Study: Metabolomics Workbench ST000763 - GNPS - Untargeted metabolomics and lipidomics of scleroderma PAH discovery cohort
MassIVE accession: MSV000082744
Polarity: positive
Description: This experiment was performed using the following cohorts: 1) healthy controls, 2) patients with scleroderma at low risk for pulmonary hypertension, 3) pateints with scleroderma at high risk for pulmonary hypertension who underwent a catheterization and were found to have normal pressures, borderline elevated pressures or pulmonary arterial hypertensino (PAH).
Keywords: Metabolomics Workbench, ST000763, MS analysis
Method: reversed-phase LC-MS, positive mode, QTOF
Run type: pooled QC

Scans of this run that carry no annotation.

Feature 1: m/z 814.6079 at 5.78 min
m/z	rel_int
756.5549	100
184.0741	13

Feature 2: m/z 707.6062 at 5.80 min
m/z	rel_int
705.3293	4
689.5807	4
188.0834	3
187.0791	19
186.0777	67
185.0761	56
184.0731	100
125.0001	3

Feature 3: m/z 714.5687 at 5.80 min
m/z	rel_int
704.5736	6
703.5748	100
685.5547	3
666.4806	43
573.4851	33
542.4894	31
502.5027	3
184.0731	38

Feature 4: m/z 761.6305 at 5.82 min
m/z	rel_int
761.6213	16
703.5735	100
184.0730	26

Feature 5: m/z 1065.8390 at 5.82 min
m/z	rel_int
1065.8431	46
725.5555	57
704.5814	3
703.5727	100
666.4854	16
542.4849	3
184.0726	14

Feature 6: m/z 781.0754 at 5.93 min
m/z	rel_int
779.5501	3
778.5419	3
184.0734	100
125.0001	3

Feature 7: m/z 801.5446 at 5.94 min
m/z	rel_int
801.5496	100
798.5474	2
784.5283	6
761.4324	1
758.0021	1
757.5140	1
742.5262	1
729.5741	1
728.4429	1
661.4181	2
618.5178	1
599.5005	3
502.3303	7
219.1743	41
203.1452	1
184.0728	7

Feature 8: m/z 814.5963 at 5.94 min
m/z	rel_int
756.5546	100
673.5189	2
629.5422	41
628.5389	7
627.5363	5
342.3073	2
184.0734	15

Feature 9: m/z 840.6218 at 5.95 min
m/z	rel_int
840.6113	26
782.5683	100
184.0728	14

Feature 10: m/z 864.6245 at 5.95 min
m/z	rel_int
864.6212	25
806.5668	100
777.5930	2
184.0737	11

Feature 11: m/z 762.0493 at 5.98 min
m/z	rel_int
762.0435	100
756.5657	1
756.5347	2
744.5557	3
703.5955	2
703.5657	8
678.4464	2
622.9370	2
621.4794	6
599.4979	5
577.5255	1
573.4810	3
502.3431	4
500.3143	5
478.3258	4
475.8069	1
472.2646	3
184.0732	9

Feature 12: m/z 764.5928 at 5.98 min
m/z	rel_int
706.5380	54
623.5026	100
337.2741	7
184.0733	27

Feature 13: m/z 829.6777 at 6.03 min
m/z	rel_int
829.6779	61
771.5716	23
770.4816	100
769.4753	10
646.4898	82
645.4848	11
624.5044	7
184.0734	20

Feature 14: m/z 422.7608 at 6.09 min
m/z	rel_int
422.7647	33
419.2612	6
419.2479	10
367.1932	100
295.1886	5
231.0720	7
219.0672	5
191.0456	2
181.0179	3
163.0176	10
86.0973	6

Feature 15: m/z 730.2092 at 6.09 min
m/z	rel_int
728.2704	3
727.5771	2
712.5730	4
185.0776	11
184.0738	100

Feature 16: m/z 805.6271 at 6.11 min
m/z	rel_int
805.6201	100
787.6076	1
782.5786	2
782.5370	1
746.4810	4
745.4899	1
718.6117	1
645.4773	1
622.4883	4
621.4853	1
184.0737	30

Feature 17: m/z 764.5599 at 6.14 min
m/z	rel_int
764.5515	100
623.5031	40
579.5341	3
184.0736	18

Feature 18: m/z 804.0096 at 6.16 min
m/z	rel_int
784.5737	41
783.5749	99
782.5650	100
758.5701	29
745.4742	51
621.4852	41
599.5010	5
489.2391	3
185.0778	8
184.0742	82
125.0001	3
86.0972	2

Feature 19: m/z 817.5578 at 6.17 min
m/z	rel_int
785.5789	2
784.5814	3
783.5715	4
759.5731	100
758.5766	14
718.5906	4
185.0763	3
184.0735	22

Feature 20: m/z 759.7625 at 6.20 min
m/z	rel_int
757.1495	15
576.5079	2
497.3442	4
496.3402	3
185.0753	40
184.9616	6
184.8564	3
184.0729	100
125.0002	11
86.0979	5

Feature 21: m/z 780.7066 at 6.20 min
m/z	rel_int
761.5829	8
760.5793	22
759.5706	27
758.5696	12
721.4781	100
597.4845	83
575.5032	18
184.0732	28
146.9815	8

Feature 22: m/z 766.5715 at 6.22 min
m/z	rel_int
766.5636	100
758.5677	19
625.5104	48
624.5089	7
623.5059	5
581.5417	6
580.5383	1
184.0727	18

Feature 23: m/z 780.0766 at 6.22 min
m/z	rel_int
760.5731	49
759.5701	100
758.5695	63
721.4724	16
597.4886	14
185.0762	6
184.0727	42

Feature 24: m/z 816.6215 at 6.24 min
m/z	rel_int
816.6146	24
758.5683	100
184.0731	14

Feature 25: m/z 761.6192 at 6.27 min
m/z	rel_int
759.1443	5
187.0800	5
186.0774	37
185.0759	48
184.0730	100
124.9994	3

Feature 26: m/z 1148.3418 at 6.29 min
m/z	rel_int
1148.3330	53
781.5473	4
780.5501	100
759.5759	5
758.5678	76
721.4756	8
597.4833	5
184.0725	6

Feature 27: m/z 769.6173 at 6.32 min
m/z	rel_int
752.5514	8
580.5368	100
579.5342	14

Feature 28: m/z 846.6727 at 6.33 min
m/z	rel_int
846.6782	11
829.5820	3
808.5821	4
788.6023	5
787.5875	2
787.4664	5
759.5722	100
758.5728	15
747.5733	3
612.5358	3
184.0734	17

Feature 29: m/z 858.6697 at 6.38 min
m/z	rel_int
841.4857	7
798.5264	5
785.5897	22
759.5732	86
758.5693	55
184.0733	100

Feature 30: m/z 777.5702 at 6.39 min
m/z	rel_int
777.5608	100
769.5585	14
768.5590	11
748.5708	4
747.5652	9
746.5735	5
719.6047	3
636.5567	6
636.5460	7
605.5660	14
605.5400	12
592.5353	12
592.3629	5
575.4925	5
502.3405	6
502.3173	3
478.3192	10
184.0711	15

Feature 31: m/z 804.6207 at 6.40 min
m/z	rel_int
785.5905	24
784.5847	87
783.5715	17
782.5576	19
746.5684	100
745.4738	58
675.9319	6
649.5160	10
621.4821	64
605.5518	32
529.3516	9
528.3398	10
504.3399	10
503.3348	9
502.3251	10
479.3351	6
478.3262	12
184.0722	67

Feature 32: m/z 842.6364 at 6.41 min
m/z	rel_int
842.6315	30
784.5838	100
184.0726	12

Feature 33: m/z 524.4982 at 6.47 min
m/z	rel_int
524.5059	27
506.4933	100
488.4813	11
476.4857	3
270.2778	2
268.2634	6
264.2710	2
254.2471	6
250.2532	37
238.2601	3
236.2379	44
224.2355	4

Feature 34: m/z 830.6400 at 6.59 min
m/z	rel_int
830.6465	34
772.5825	100
771.4886	10
743.5771	10
647.5004	11
184.0720	19

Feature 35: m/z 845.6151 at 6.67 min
m/z	rel_int
842.8959	5
774.5785	3
762.5916	100
761.5892	31
760.5688	4
758.5825	3
746.5565	4
185.0771	10
184.0735	69

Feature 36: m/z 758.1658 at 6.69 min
m/z	rel_int
185.0771	3
184.0728	100
124.9997	2

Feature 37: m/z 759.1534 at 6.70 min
m/z	rel_int
185.0756	11
184.0732	100
125.0000	3

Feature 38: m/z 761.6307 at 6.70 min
m/z	rel_int
759.1562	16
578.5219	2
497.3435	4
496.3383	3
185.0750	39
184.9617	5
184.8559	2
184.0726	100
125.0001	10
86.0982	4

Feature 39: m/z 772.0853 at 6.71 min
m/z	rel_int
761.5822	81
760.5797	87
724.4937	10
723.5135	3
723.4851	9
600.5024	6
599.4978	9
578.5238	2
577.5226	3
504.3351	2
185.0765	11
184.0725	100
146.9817	2
124.9994	3

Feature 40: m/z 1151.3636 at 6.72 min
m/z	rel_int
1151.3606	48
784.5535	2
783.5811	3
783.5523	4
782.5636	100
761.5884	6
760.5812	82
758.6001	3
723.4971	6
599.4903	2
184.0714	8

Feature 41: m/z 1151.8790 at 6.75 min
m/z	rel_int
1023.7407	4
835.6097	2
786.5977	2
783.5841	12
783.5635	21
783.5405	7
782.5690	100
775.5845	3
761.5882	46
760.5854	74
723.4896	11
665.6293	2
665.6091	2
599.5048	6
184.0719	12

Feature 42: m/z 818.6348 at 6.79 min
m/z	rel_int
810.6025	28
760.5813	83
677.5520	5
184.0734	100

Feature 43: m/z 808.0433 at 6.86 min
m/z	rel_int
788.6097	53
788.5562	2
787.6046	100
786.6019	82
749.5314	4
749.5024	17
625.5117	11
185.0780	8
184.0731	66
146.9830	3
124.9988	2

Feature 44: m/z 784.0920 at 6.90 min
m/z	rel_int
185.0757	6
184.0730	100
124.9997	3

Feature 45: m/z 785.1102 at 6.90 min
m/z	rel_int
783.5771	7
782.5706	5
761.5753	4
760.5898	4
185.0760	7
184.0725	100
125.0001	4

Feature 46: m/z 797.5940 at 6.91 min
m/z	rel_int
787.6056	5
786.6022	89
749.5115	13
628.5388	4
625.5155	10
185.0765	12
184.0733	100

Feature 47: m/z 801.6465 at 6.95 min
m/z	rel_int
801.6412	100
799.0848	1
794.6266	1
788.6075	1
786.6053	2
786.5729	1
784.5275	1
784.4988	1
783.6307	1
774.5919	1
757.5070	1
603.5422	1
219.1738	8
186.0803	1
185.0767	1
184.0731	17

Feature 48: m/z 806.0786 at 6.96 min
m/z	rel_int
806.0752	100
787.5981	2
786.5997	2
765.4595	2
758.5682	1
746.5221	2
663.9410	3
604.5424	2
604.5301	2
603.5362	3
507.3683	2
506.3520	6
506.2890	1
504.8165	1
503.3258	3
502.3297	11
447.2823	1
184.0749	7

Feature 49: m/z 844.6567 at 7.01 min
m/z	rel_int
786.6002	100
184.0738	13

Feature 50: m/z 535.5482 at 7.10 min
m/z	rel_int
517.5150	23
505.5140	7
283.2829	14
282.2791	12
271.2832	3
270.2797	3
265.2719	100
264.2689	95
253.2724	9
252.2686	9

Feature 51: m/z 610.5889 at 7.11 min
m/z	rel_int
610.5891	100
593.5169	4
575.4932	18
574.4881	4
534.5174	7
339.2755	2
338.2738	7
337.2733	3
335.2520	2
313.2627	3
312.2711	3
311.2628	1
283.2698	3
264.2771	1
255.2499	2
59.0637	18

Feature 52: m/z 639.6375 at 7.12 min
m/z	rel_int
639.6323	74
622.4108	12
622.3130	7
621.5791	7
552.5316	34
540.5413	5
534.5228	100
282.2742	4
264.2665	36
88.1131	36

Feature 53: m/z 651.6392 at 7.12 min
m/z	rel_int
651.6395	24
552.5338	35
534.5204	100
516.5189	7
282.2748	4
264.2672	34
252.2698	3

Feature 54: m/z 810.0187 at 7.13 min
m/z	rel_int
807.6365	13
786.6383	7
786.5967	5
785.6489	14
783.5951	5
759.6428	7
750.5943	4
750.5492	4
750.5207	21
626.5713	25
626.5211	25
625.5635	3
624.5861	3
604.5517	3
185.0776	3
184.0729	100
146.9830	6
125.0003	4

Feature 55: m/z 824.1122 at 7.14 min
m/z	rel_int
813.6102	26
812.6470	5
812.6114	28
775.5296	3
775.5134	5
764.5873	3
652.5161	4
651.5375	4
651.5203	2
186.0791	3
185.0772	11
184.0741	100
125.0015	6

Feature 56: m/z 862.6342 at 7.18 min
m/z	rel_int
862.6309	100
763.6043	16
762.6024	13
761.5761	1
184.0727	15

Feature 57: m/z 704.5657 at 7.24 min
m/z	rel_int
704.5700	100
686.5679	2
605.3145	10
563.5381	32
561.7317	2
393.2819	1
339.2847	2
307.2940	1
279.1128	1
185.0770	4
184.0733	21
124.9962	1
100.1143	1
86.1000	1

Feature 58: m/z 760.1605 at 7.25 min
m/z	rel_int
742.6296	2
185.0746	5
184.0732	100
125.0001	3

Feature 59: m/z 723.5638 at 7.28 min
m/z	rel_int
723.5624	69
582.5443	100
581.5413	20
580.5375	26

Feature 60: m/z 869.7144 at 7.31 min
m/z	rel_int
869.7198	10
811.6661	100
811.5992	7
184.0729	15

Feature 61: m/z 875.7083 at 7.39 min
m/z	rel_int
817.6398	12
816.6376	2
788.6171	100
184.0729	14

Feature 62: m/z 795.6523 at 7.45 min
m/z	rel_int
736.5590	100
612.5671	51
184.0727	6

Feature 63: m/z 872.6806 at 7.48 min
m/z	rel_int
814.6308	100
184.0730	14

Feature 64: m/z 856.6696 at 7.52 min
m/z	rel_int
798.6371	100
797.5201	2
796.6363	8
184.0726	17

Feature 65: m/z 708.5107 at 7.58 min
m/z	rel_int
708.5126	100
667.2585	1
667.2297	2
663.4537	57
607.3901	35
551.3284	22
495.2646	18
439.2033	3

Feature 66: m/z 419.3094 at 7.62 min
m/z	rel_int
419.3120	100
410.3066	25
336.2249	9
293.1764	4
184.0784	2
162.9478	20
149.0227	9
85.1022	2
71.0885	2

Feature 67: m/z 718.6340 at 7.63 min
m/z	rel_int
718.6323	100
658.4792	2
603.5385	2
577.5082	2
375.2180	1
322.2123	1
319.1866	2
185.0770	1
184.0713	11
100.1120	24
83.0848	1

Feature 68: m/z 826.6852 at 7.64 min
m/z	rel_int
808.6649	84
767.5627	7
646.6088	28
630.6196	7
628.6002	29
616.6114	4
264.2685	13
186.0764	4
185.0759	18
184.0722	100

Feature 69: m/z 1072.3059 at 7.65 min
m/z	rel_int
1072.2939	100
1037.2826	4
1037.2594	11
503.1159	2
503.0916	6
445.1254	14
429.1077	3
429.0795	19
415.0449	3
371.0974	31
355.0672	24
341.0259	1
341.0051	1
297.0928	2
281.0519	8
266.9853	4

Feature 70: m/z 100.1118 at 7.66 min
m/z	rel_int
100.1146	83
83.0871	84
55.0578	100
53.0435	2

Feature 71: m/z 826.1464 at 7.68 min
m/z	rel_int
826.1581	100
816.6805	14
815.6911	22
814.6833	29
813.6875	13
808.6663	26
787.6742	5
778.6161	8
777.5857	8
776.6075	5
653.5974	11
646.6262	8
630.6195	7
628.6016	8
616.6099	8
264.2701	6
185.0791	10
184.0737	95

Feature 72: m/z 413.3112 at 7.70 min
m/z	rel_int
413.3107	100
404.3126	22
398.2982	4
301.1558	3
294.1938	3
264.2697	14
222.0208	4
184.0739	3
162.9558	3
162.9440	7
118.9206	4
100.1132	1
86.0957	2

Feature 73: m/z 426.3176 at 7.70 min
m/z	rel_int
426.3170	100
417.3140	19
404.3199	4
285.6910	2
264.2684	11
222.0189	6
184.0760	3
162.9461	10
136.9352	1
118.9177	2
104.1100	1
100.1105	2
55.0587	1

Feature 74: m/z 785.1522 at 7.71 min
m/z	rel_int
759.5887	8
643.5714	8
184.0739	100
